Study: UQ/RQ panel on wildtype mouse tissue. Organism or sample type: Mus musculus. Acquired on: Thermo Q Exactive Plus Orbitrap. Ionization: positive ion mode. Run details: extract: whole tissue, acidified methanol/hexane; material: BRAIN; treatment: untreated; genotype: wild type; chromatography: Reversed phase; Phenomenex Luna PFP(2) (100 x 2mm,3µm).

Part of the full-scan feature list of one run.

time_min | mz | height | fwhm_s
10.46 | 774.541 | 2.7e6 | 47
10.48 | 812.591 | 2.1e5 | 2
10.49 | 716.530 | 2.0e5 | 48
10.49 | 772.595 | 1.9e5 | 55
10.67 | 620.438 | 1.9e5 | 5
10.67 | 603.412 | 1.3e5 | 5
10.67 | 873.643 | 1.2e5 | 9
10.82 | 772.578 | 1.4e5 | 1
10.85 | 772.578 | 1.4e5 | 1
10.92 | 862.508 | 1.3e5 | 12
10.92 | 892.461 | 1.7e5 | 9
10.93 | 894.461 | 1.3e5 | 11
10.95 | 864.508 | 1.1e5 | 13
10.96 | 893.461 | 1.7e5 | 11
10.98 | 863.507 | 1.5e5 | 12
11.01 | 853.478 | 9.7e4 | 14
11.10 | 772.576 | 1.3e5 | 15
11.19 | 785.600 | 9.1e4 | 3
11.48 | 763.578 | 2.1e5 | 1
